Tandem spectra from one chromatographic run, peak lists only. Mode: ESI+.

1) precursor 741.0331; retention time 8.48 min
-----
87.049=20,
99.087=33,
103.044=18,
108.090=31,
115.080=28,
117.095=100,
157.108=20,
157.127=46,
175.136=71,
186.129=22,
233.177=38,
389.251=29,
419.229=21,
447.292=21,
505.336=30,
593.351=20,
621.419=16,
651.395=18
-----

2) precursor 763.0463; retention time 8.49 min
-----
99.085=28,
103.043=23,
108.090=19,
115.079=27,
117.096=100,
157.109=24,
157.126=36,
175.137=79,
186.127=29,
233.178=61,
389.251=22,
405.211=18,
447.292=27,
521.295=21,
579.335=27,
637.377=24,
695.419=27,
753.462=22
-----

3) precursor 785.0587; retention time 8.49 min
-----
87.049=27,
103.044=26,
108.092=30,
115.081=31,
117.096=100,
157.127=42,
175.137=89,
233.178=45,
331.212=20,
333.154=16,
447.296=32,
565.327=22,
623.372=17,
681.404=19,
739.438=26,
781.014=33,
781.525=75,
782.029=41
-----

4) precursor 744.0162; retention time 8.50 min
-----
99.085=54,
103.043=30,
115.080=34,
117.096=100,
157.108=33,
157.126=28,
175.137=78,
186.128=27,
233.179=52,
313.202=31,
389.253=70,
419.229=26,
447.294=58,
477.270=29,
505.333=40,
535.308=30,
593.353=43,
709.437=39
-----

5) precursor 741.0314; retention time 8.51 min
-----
87.049=28,
99.086=33,
103.044=33,
108.090=36,
115.079=38,
117.096=94,
157.127=47,
175.137=100,
186.127=29,
233.179=55,
361.186=23,
389.254=49,
447.295=39,
477.267=25,
505.338=36,
563.377=25,
709.432=25,
737.495=31
-----

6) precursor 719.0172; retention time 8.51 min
-----
87.050=22,
99.085=28,
103.044=17,
108.089=23,
115.080=42,
117.096=100,
157.109=15,
157.126=33,
175.138=72,
186.129=29,
233.178=29,
313.200=20,
389.253=21,
447.291=24,
491.288=26,
505.333=18,
549.327=23,
665.405=22
-----

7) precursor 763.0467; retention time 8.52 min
-----
99.086=31,
103.042=16,
108.091=18,
115.081=29,
117.095=100,
157.110=22,
157.127=45,
175.137=78,
186.128=19,
233.179=47,
291.218=16,
313.202=23,
389.252=16,
637.384=16,
759.014=26,
759.517=60,
759.850=27,
760.016=29
-----

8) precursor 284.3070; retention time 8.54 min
-----
74.066=34,
88.081=100,
95.089=33,
102.097=87,
116.110=46,
172.176=30
-----

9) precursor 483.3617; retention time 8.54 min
-----
481.281=19,
481.367=100
-----

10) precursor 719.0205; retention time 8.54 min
-----
87.049=20,
99.085=16,
103.044=26,
115.079=18,
117.096=100,
133.091=31,
157.127=34,
161.085=19,
175.137=78,
186.128=18,
233.178=49,
389.251=27,
433.243=28,
447.294=19,
491.288=22,
505.339=25,
549.323=28,
607.360=16
-----

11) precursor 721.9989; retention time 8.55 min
-----
99.085=27,
103.044=44,
108.091=20,
115.080=39,
117.095=100,
157.109=27,
157.124=38,
175.136=72,
186.128=39,
233.178=49,
313.199=29,
375.199=19,
389.254=35,
433.242=30,
447.292=39,
505.338=22,
549.327=21,
665.409=29
-----

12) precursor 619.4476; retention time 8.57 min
-----
99.087=23,
117.096=100,
133.089=42,
157.126=48,
166.092=23,
175.136=67,
177.117=60,
233.178=42,
331.210=25,
389.252=51,
447.296=49,
481.266=30,
505.332=51,
539.305=52,
540.009=72,
563.377=43,
597.348=35,
619.439=26
-----

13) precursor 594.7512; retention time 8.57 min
-----
87.050=30,
115.079=24,
117.096=62,
133.091=30,
175.137=35,
233.178=35,
313.204=46,
331.211=37,
389.255=68,
407.187=37,
447.296=59,
465.232=26,
505.338=22,
563.386=24,
581.313=25,
591.384=100,
591.718=91,
592.060=64
-----

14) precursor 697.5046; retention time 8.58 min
-----
87.050=22,
89.065=25,
99.086=38,
108.090=29,
115.080=39,
117.096=100,
133.089=43,
157.127=45,
175.136=67,
177.115=28,
186.132=20,
233.179=40,
306.280=21,
389.247=23,
447.286=19,
505.302=28,
563.346=28,
609.386=18
-----

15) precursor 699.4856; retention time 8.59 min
-----
99.085=34,
117.059=22,
117.096=100,
157.107=31,
157.126=22,
175.137=68,
177.118=20,
186.128=23,
233.178=38,
313.205=22,
389.222=19,
389.253=28,
447.290=48,
505.306=36,
563.353=26,
621.382=22,
679.424=30,
697.431=18
-----

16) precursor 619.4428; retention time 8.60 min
-----
87.051=30,
89.065=21,
99.086=23,
115.080=21,
117.095=100,
175.137=42,
177.118=29,
233.181=27,
313.202=25,
389.252=31,
447.295=35,
448.295=19,
484.302=23,
505.335=31,
539.309=24,
540.006=52,
563.382=27,
597.343=24
-----

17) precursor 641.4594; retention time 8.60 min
-----
99.087=20,
103.045=30,
115.078=44,
117.095=100,
133.090=31,
157.107=25,
175.136=81,
233.178=44,
313.202=39,
331.217=34,
389.256=53,
403.235=24,
447.297=64,
505.332=41,
563.379=43,
564.383=21,
580.727=19,
621.415=45
-----

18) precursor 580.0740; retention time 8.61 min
-----
87.050=30,
89.066=25,
99.084=42,
115.081=34,
117.096=85,
133.091=25,
175.135=37,
313.204=39,
363.161=35,
389.252=74,
390.254=32,
447.294=61,
505.338=37,
563.383=43,
576.715=100,
577.054=89,
577.285=28,
577.380=55
-----

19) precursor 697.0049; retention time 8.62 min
-----
87.050=28,
99.086=34,
115.081=26,
117.096=100,
133.091=21,
157.125=26,
175.137=76,
186.127=23,
233.176=30,
389.220=24,
389.254=28,
447.257=25,
447.293=19,
505.300=23,
505.333=19,
563.346=20,
621.382=21,
679.421=19
-----

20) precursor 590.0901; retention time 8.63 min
-----
87.049=22,
99.087=19,
117.096=100,
133.090=51,
157.126=29,
175.137=39,
177.116=21,
313.203=19,
331.214=25,
371.236=29,
389.253=41,
393.216=29,
411.249=22,
447.296=49,
505.335=55,
527.337=23,
563.378=20,
567.339=43
-----

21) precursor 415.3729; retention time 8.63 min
-----
123.085=5,
151.080=100,
152.083=11,
177.095=6,
191.111=20,
205.129=5
-----

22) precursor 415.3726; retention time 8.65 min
-----
123.086=4,
151.080=100,
152.083=11,
177.095=4,
191.110=17
-----

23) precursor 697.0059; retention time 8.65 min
-----
99.086=34,
115.080=28,
117.096=100,
133.089=18,
157.108=20,
157.127=30,
175.138=61,
233.177=34,
313.199=16,
331.206=22,
389.250=29,
447.263=17,
447.298=20,
563.348=17,
563.378=21,
639.422=22,
693.470=54,
693.977=25
-----

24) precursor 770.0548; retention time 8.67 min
-----
87.049=23,
99.086=32,
108.091=30,
115.080=35,
117.096=100,
147.069=15,
157.126=44,
175.137=69,
186.129=25,
233.179=32,
313.203=14,
389.253=23,
447.297=23,
477.269=17,
505.337=16,
593.356=17,
709.434=23,
767.472=17
-----

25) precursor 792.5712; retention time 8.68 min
-----
87.049=25,
99.087=41,
103.043=29,
108.091=35,
115.080=52,
117.096=100,
157.105=31,
157.127=31,
175.136=91,
186.128=36,
233.177=77,
389.254=45,
447.293=44,
463.255=24,
505.337=29,
521.296=24,
695.421=29,
753.460=32
-----

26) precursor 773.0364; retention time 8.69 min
-----
103.043=30,
117.095=100,
157.109=42,
157.125=32,
175.137=72,
186.129=33,
233.177=43,
331.210=30,
389.254=41,
419.227=38,
447.295=51,
505.335=37,
535.309=41,
563.376=34,
593.349=35,
651.398=38,
709.433=45,
767.477=46
-----

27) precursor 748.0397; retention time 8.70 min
-----
99.086=29,
115.080=32,
117.095=80,
133.091=26,
157.111=22,
157.126=30,
175.137=73,
186.128=22,
233.178=43,
389.252=29,
433.245=19,
491.284=20,
665.411=20,
723.451=27,
744.844=100,
745.182=100,
745.515=80,
745.849=56
-----

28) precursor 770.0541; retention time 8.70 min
-----
87.050=20,
99.086=23,
115.080=30,
117.095=100,
147.069=34,
157.107=22,
157.127=43,
175.137=81,
186.127=30,
233.177=55,
389.253=29,
419.226=22,
447.296=31,
505.332=25,
535.307=26,
766.513=24,
767.481=25,
768.490=23
-----

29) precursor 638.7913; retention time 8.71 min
-----
87.050=39,
89.065=37,
99.086=46,
115.079=39,
117.095=100,
131.074=22,
133.090=77,
157.125=43,
175.137=89,
177.117=24,
233.178=42,
313.201=31,
371.239=26,
375.242=22,
389.250=44,
405.249=26,
447.292=47,
563.370=23
-----

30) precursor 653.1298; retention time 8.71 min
-----
87.048=23,
89.065=32,
99.085=36,
115.082=25,
117.096=100,
133.091=61,
144.081=24,
157.111=34,
157.125=50,
175.137=80,
233.178=42,
331.213=27,
389.256=31,
447.296=65,
505.334=34,
563.377=26,
583.325=31,
621.417=30
-----

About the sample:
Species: Mus musculus
Acquired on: impact
Material: feces
Latitude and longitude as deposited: 32.84 N, 117.26 W
Infection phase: post
Time: day 7 post-infection
Extract: 50% methanol
Health: Chagas disease (infected)
Treatment: Trypanosoma cruzi infection (CL+Luc)
Method: LC-MS C18 positive ESI, maXis Impact
Tags: Chagas, fecal, Trypanosoma cruzi
